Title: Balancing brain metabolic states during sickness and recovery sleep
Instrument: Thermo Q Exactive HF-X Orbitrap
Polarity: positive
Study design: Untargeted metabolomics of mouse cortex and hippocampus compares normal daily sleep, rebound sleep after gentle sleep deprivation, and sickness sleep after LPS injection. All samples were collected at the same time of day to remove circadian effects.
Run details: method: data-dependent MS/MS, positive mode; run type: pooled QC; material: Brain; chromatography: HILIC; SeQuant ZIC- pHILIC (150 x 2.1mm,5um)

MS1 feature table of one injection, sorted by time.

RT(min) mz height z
16.50 680.7216 5.3e5 -
16.50 111.0804 4.0e5 -
16.51 274.8644 1.7e6 -
16.51 216.9250 7.4e5 -
16.51 430.8440 3.5e5 -
16.53 72.0807 3.2e6 -
16.53 642.7655 6.6e5 -
16.53 664.7478 4.7e5 -
16.54 428.8462 2.7e6 -
16.54 450.8280 1.4e6 -
16.54 604.8098 9.8e5 -
16.54 626.7917 7.7e5 -
16.54 472.8099 4.5e5 -
16.54 780.7733 3.7e5 -
16.56 236.9087 3.0e6 -
16.56 258.8906 4.6e5 -
16.57 98.0963 2.0e6 -
16.57 434.8542 6.0e5 -
16.57 176.9907 4.0e5 -
16.59 118.0861 6.2e6 -
16.59 412.8722 2.0e6 -
16.60 610.8177 3.8e5 -
16.61 74.0963 4.9e6 -
16.61 182.1650 4.2e6 -
16.61 588.8359 1.2e6 -
16.63 390.8903 2.2e6 -
16.64 130.0498 2.2e6 -
16.64 566.8540 1.0e6 -
16.64 220.9349 9.5e5 -
16.64 764.8003 4.7e5 -
16.66 742.8177 6.3e5 -
16.66 129.0657 4.1e5 -
16.67 74.0963 4.7e6 -
16.67 194.0843 4.1e6 -
16.67 70.0651 2.6e6 -
16.67 104.0705 2.0e6 -
16.69 167.1541 2.8e6 -
16.69 396.8983 1.0e6 -
16.70 212.1006 3.7e5 -
16.71 149.0232 6.6e6 -
16.71 74.0963 4.7e6 -
16.76 104.0705 2.0e6 -
16.77 572.8620 8.2e5 -
16.79 171.1126 2.4e6 -
16.79 176.9896 5.8e5 -
16.80 74.0963 5.2e6 -
16.80 124.0967 2.2e6 -
16.81 182.1650 4.2e6 -
16.81 70.0651 2.8e6 -
16.83 212.0703 4.0e5 -
16.83 212.0898 3.7e5 -
16.84 114.0661 5.6e6 -
16.84 374.9165 4.4e6 -
16.84 130.0498 2.4e6 -
16.87 194.0843 4.5e6 -
16.87 167.1541 2.9e6 -
16.87 114.1105 1.3e6 -
16.90 104.0705 1.9e6 -
16.91 118.0861 6.7e6 -
16.91 217.9976 3.9e6 1
16.91 167.1542 3.3e6 -
16.91 87.0916 2.7e6 -
16.91 100.1120 6.0e5 -
16.97 72.0807 3.0e6 -
16.97 124.0967 2.2e6 -
16.97 176.9900 6.1e5 -
16.98 74.0963 5.5e6 -
16.98 98.0963 2.1e6 -
17.00 550.8803 2.1e6 -
17.00 176.9664 5.6e5 -
17.00 176.9747 5.3e5 -
17.00 212.1209 3.4e5 -
17.01 726.8454 7.5e5 -
17.04 195.0010 4.1e5 -
17.04 212.1008 3.8e5 -
17.05 176.9524 6.4e5 -
17.05 176.9764 4.9e5 -
17.08 176.9886 4.8e5 -
17.13 176.9897 6.6e5 -
17.15 114.0661 4.7e6 -
17.18 149.0232 7.2e6 -
17.18 118.0861 6.7e6 -
17.18 182.1651 4.8e6 -
17.21 70.0651 2.9e6 -
17.21 87.0916 2.8e6 -
17.21 136.0215 1.6e6 -
17.21 212.0889 3.9e5 -
17.22 72.0807 3.2e6 -
17.24 199.9870 1.0e6 -
17.24 176.9514 6.2e5 -
17.24 139.1117 4.3e5 -
17.25 176.9915 4.1e5 -
17.27 70.0651 2.9e6 -
17.28 74.0963 6.2e6 -
17.28 194.0844 4.8e6 -
17.28 115.1229 4.3e6 -
17.28 116.1069 1.9e6 -
17.31 182.1651 4.6e6 -
17.32 158.9605 2.1e6 -
17.34 114.0661 4.8e6 -
17.37 167.1542 3.4e6 -
17.38 118.0861 6.0e6 -
17.42 280.9933 8.7e5 1
17.45 70.0650 3.0e6 -
17.48 72.0807 3.1e6 -
17.48 87.0916 2.8e6 -
17.48 176.9665 6.6e5 -
17.48 176.9902 6.4e5 -
17.49 152.1280 6.6e6 -
17.51 167.1541 3.3e6 -
17.52 182.1650 4.7e6 -
17.52 176.9756 6.8e5 -
17.56 130.0498 2.9e6 -
17.58 114.0661 4.9e6 -
17.58 139.1116 5.1e5 -
17.62 158.9606 2.2e6 -
17.64 149.0233 7.0e6 -
17.64 98.9841 1.0e6 -
17.64 176.9901 6.7e5 -
17.65 118.0861 5.7e6 -
17.65 171.1127 2.4e6 -
17.66 87.0916 2.7e6 -
17.66 156.1494 1.8e6 -
17.68 212.0896 4.1e5 -
17.71 143.1066 1.7e6 -
17.71 88.2322 3.5e5 -
17.72 104.0705 2.1e6 -
17.73 114.0661 4.9e6 -
17.75 114.0660 4.2e6 -
17.75 130.0498 2.8e6 -
17.75 552.8439 1.3e6 -
17.78 74.0963 6.0e6 -
17.78 528.8984 5.9e6 -
17.78 704.8620 1.6e6 1
17.80 72.0807 2.8e6 -
17.80 212.0893 4.3e5 -
17.82 212.0700 3.7e5 -
17.83 124.0971 2.1e6 -
17.83 176.9890 4.7e5 -
17.85 149.0232 6.2e6 -
17.85 176.9747 6.6e5 -
17.86 182.1651 4.7e6 -
17.88 87.0916 2.9e6 -
17.89 70.0651 3.0e6 -
17.89 139.1117 4.6e5 -
17.90 74.0963 6.6e6 -
17.90 176.9666 5.9e5 -
17.90 212.0888 4.0e5 -
17.90 176.9771 3.4e5 -
17.92 87.0916 2.9e6 -
17.93 212.0696 3.8e5 -
17.96 72.0807 3.0e6 -
17.96 880.8257 5.1e5 -
17.98 176.9895 6.0e5 -
17.98 212.1191 3.8e5 -
18.02 176.9669 5.4e5 -
18.06 212.0989 6.2e5 -
18.06 176.9534 4.9e5 -
18.07 182.1650 4.4e6 -
18.07 70.0651 3.2e6 -
18.07 72.0807 2.9e6 -
18.10 149.0232 7.2e6 -
18.10 114.0661 4.6e6 -
18.10 217.1796 3.5e5 -
18.12 136.0215 1.7e6 -
18.12 178.9753 9.3e5 -
18.12 213.0945 3.4e5 -
18.13 182.1651 4.5e6 -
18.15 87.0916 2.7e6 -
18.15 176.9900 5.9e5 -
18.16 115.1229 4.2e6 -
18.16 196.0019 4.4e5 -
18.17 152.1280 6.7e6 -
18.17 114.0661 4.7e6 -
18.19 130.0498 2.9e6 -
18.20 72.0807 2.7e6 -
18.20 124.0967 2.4e6 -
18.20 139.1117 5.0e5 -
18.20 254.9481 4.3e5 -
18.22 152.1280 6.6e6 -
18.24 118.0861 6.5e6 -
18.24 87.0916 2.7e6 -
18.24 257.1525 1.8e6 -
18.24 573.9561 3.6e5 -
18.26 135.1015 4.5e6 -
18.27 152.1280 6.6e6 -
18.27 353.9379 8.4e5 -
18.27 176.9905 6.4e5 -
18.29 397.9924 1.1e6 -
18.29 176.9666 5.8e5 -
18.31 182.1650 5.2e6 -
18.31 214.0906 2.6e6 -
18.33 115.1228 4.0e6 -
18.33 169.1698 5.1e5 -
18.34 152.1280 6.4e6 -
18.34 176.9668 4.9e5 -
18.39 74.0963 6.8e6 -
18.39 134.1174 6.3e5 -
18.39 212.0705 4.8e5 -
18.40 72.0807 2.7e6 -
18.40 210.1963 1.2e6 -
18.41 176.9667 7.5e5 -
18.43 152.1280 7.4e6 -
18.43 114.0661 5.0e6 -
18.43 212.0891 4.5e5 -
18.44 369.9611 7.5e5 -
18.46 176.9667 6.9e5 -
18.46 212.0892 4.7e5 -
18.47 74.0963 6.7e6 -
18.48 182.1651 4.9e6 -
18.50 118.0861 6.9e6 -
18.50 194.0844 5.1e6 -
18.50 87.0916 3.0e6 -
18.50 132.1018 2.6e6 -
18.50 98.0963 2.3e6 -
18.50 96.0807 2.0e6 -
18.50 141.1385 1.9e6 -
18.51 115.1229 4.6e6 -
18.51 167.1542 3.3e6 -
18.51 176.9757 6.0e5 -
18.51 125.1072 4.4e5 -
18.53 130.0498 4.5e6 -
18.53 176.0553 2.8e6 -
18.53 176.9526 7.0e5 -
18.53 123.0552 6.0e5 -
18.54 74.0963 7.3e6 1
18.54 158.0447 6.1e5 -
18.56 70.0651 3.4e6 1
18.57 176.0553 2.6e6 1
18.57 104.0705 2.0e6 -
18.58 149.0233 7.2e6 -
18.58 86.0599 1.6e6 -
18.58 134.0447 7.5e5 -
18.58 176.9902 6.5e5 -
18.58 139.1117 4.5e5 -
18.60 550.8677 8.5e5 -
18.61 72.0807 2.9e6 -
18.63 176.9673 5.1e5 -
18.64 74.0963 6.7e6 -
18.64 176.9891 4.7e5 -
18.65 118.0861 5.9e6 -
18.67 149.0232 7.0e6 -
18.68 374.9043 4.9e5 -
18.68 168.1574 3.8e5 -
18.71 222.0289 2.9e6 1
18.71 136.0215 1.8e6 -
18.71 354.9387 8.1e5 -
18.71 394.8908 6.6e5 -
18.72 130.0498 4.9e6 1
18.72 104.0705 2.0e6 1
18.72 129.0909 1.1e6 1
18.72 215.1640 8.9e5 -
18.72 84.0443 4.9e5 -
18.72 257.9773 4.7e5 -
18.74 132.1018 2.0e6 -
18.74 552.8565 1.3e6 -
18.74 371.1006 1.2e6 1
18.74 139.1117 5.0e5 -
18.74 536.8841 3.6e5 -
18.75 182.1651 4.3e6 -
18.77 118.0861 5.3e6 -
18.77 72.0807 2.6e6 -
18.81 728.8223 5.2e5 -
18.83 70.0651 3.1e6 -
18.85 157.1222 6.3e5 -
18.85 728.8063 4.0e5 -
18.86 167.1542 3.6e6 -
18.86 235.9661 1.5e6 -
18.86 176.9667 6.0e5 -
18.88 74.0963 6.5e6 -
18.88 86.0600 1.7e6 -
18.88 148.0603 4.4e5 -
18.89 176.9904 6.2e5 -
18.89 212.0902 4.0e5 -
18.92 114.0661 5.4e6 -
18.92 70.0651 3.1e6 -
18.93 152.1280 6.6e6 -
18.93 259.9660 8.3e5 -
18.95 376.8926 1.0e6 -
18.95 184.1807 5.8e5 -
18.96 136.0617 2.5e6 -
18.96 144.1382 1.1e6 -
18.96 393.9194 3.8e5 -
18.96 195.0877 3.8e5 -
18.98 74.0963 6.8e6 -
18.98 87.0916 2.9e6 -
18.98 72.0807 2.8e6 -
18.98 96.0807 1.9e6 -
18.98 214.0989 4.5e5 -
18.98 212.1193 4.1e5 -
18.99 176.9675 4.5e5 -
19.02 212.0692 4.7e5 -
19.02 119.0395 3.6e5 -
19.02 411.9172 3.5e5 -
19.03 114.0662 5.3e6 -
19.05 130.0498 4.3e6 -
19.05 70.0651 3.1e6 -
19.06 123.0402 4.7e5 -
19.07 114.0661 5.3e6 -
19.12 74.0963 6.6e6 -
19.12 87.0916 2.8e6 -
19.12 124.0971 2.0e6 -
19.13 139.1118 4.4e5 -
19.15 171.1127 3.0e6 -
19.15 396.8984 4.5e5 -
19.15 416.8727 3.8e5 -
19.16 194.0845 4.9e6 -
19.16 167.1542 3.4e6 -
19.16 96.0807 2.2e6 1
19.16 97.0760 8.5e5 -
19.16 212.0985 5.2e5 -
19.16 183.1491 4.4e5 -
19.16 212.1018 3.4e5 -
19.17 182.1651 5.7e6 -
19.17 115.1229 5.2e6 -
19.17 70.0651 3.7e6 -
19.17 72.0807 3.3e6 -
19.17 98.0964 2.4e6 -
19.17 157.1335 1.6e6 -
19.19 116.1069 2.2e6 -
19.19 156.9906 5.4e5 -
19.19 143.0395 4.8e5 -
19.23 118.0862 3.6e6 -
19.23 159.1491 4.0e5 -
19.25 276.9301 3.9e5 -
19.26 339.2636 1.0e6 1
19.26 223.0634 5.6e5 -
19.26 161.0960 4.9e5 -
19.28 276.1954 2.6e6 1
19.28 183.1684 5.4e5 -
19.29 132.1018 2.8e6 -
19.29 220.9349 6.3e5 -
19.29 324.2164 5.0e5 -
19.30 516.4253 5.8e6 1
19.30 327.2525 1.8e6 1
19.30 488.3939 1.8e6 1
19.30 228.1956 6.4e5 -
19.32 544.4565 7.5e6 1
19.32 572.4877 3.7e6 1
19.32 338.3412 2.8e6 1
19.32 355.2837 2.4e6 1
19.32 156.1495 2.4e6 1
19.32 663.4529 9.5e5 1
19.32 708.5104 9.0e5 1
19.32 383.3989 8.0e5 1
19.32 191.0854 4.1e5 -
19.33 247.1802 1.3e6 1
19.33 233.1898 1.2e6 1
19.33 600.5189 7.7e5 1
19.33 224.2007 6.3e5 -
19.33 383.3149 6.3e5 1
19.35 647.4578 1.3e6 1
19.36 249.1958 4.3e5 -
19.36 250.1798 3.8e5 -
19.37 158.1651 3.8e5 -
19.39 296.0452 8.8e5 -
19.39 122.0963 6.4e5 -
19.42 114.0662 5.3e6 -
19.52 128.1069 6.4e6 -
19.52 211.0486 1.7e6 -
19.52 241.0591 7.7e5 -
19.52 131.1178 4.9e5 -
19.52 244.1063 4.2e5 -
19.54 242.0907 1.2e6 1
19.54 311.1483 1.1e6 1
19.54 280.1062 4.4e5 -
19.54 288.1122 3.5e5 -
19.55 268.0860 5.6e5 -
19.57 239.0798 2.1e6 1
19.57 139.9878 4.3e5 -
19.58 266.0906 1.3e6 -
19.58 286.1167 8.0e5 -
19.58 213.0440 6.6e5 -
19.60 197.0330 1.4e6 -
19.60 213.0642 6.0e5 -
19.63 199.0487 5.1e5 -
19.67 199.0284 4.7e5 -
19.68 85.0759 1.8e6 -
19.76 114.0661 6.1e6 -
19.79 202.1799 5.4e5 -
19.80 194.0844 2.7e6 -
19.80 931.8504 4.4e5 1
19.85 930.8470 7.1e5 -
19.86 902.8157 8.5e5 1
19.91 194.0844 2.5e6 -
20.05 113.1073 7.6e6 -
20.16 124.0869 4.8e6 -
20.19 114.0662 6.3e6 -
20.19 128.1069 6.0e6 -
20.34 128.1070 7.8e6 -
20.34 111.0917 7.8e6 -
20.34 124.0869 6.3e6 -
20.44 114.0662 7.1e6 -
20.45 85.0759 3.4e6 -
20.45 99.0552 6.3e5 -
20.45 101.0709 5.7e5 -
20.45 112.0868 4.0e5 -
20.53 114.0662 6.8e6 -
20.66 124.0869 7.6e6 -
20.66 114.0661 6.7e6 -
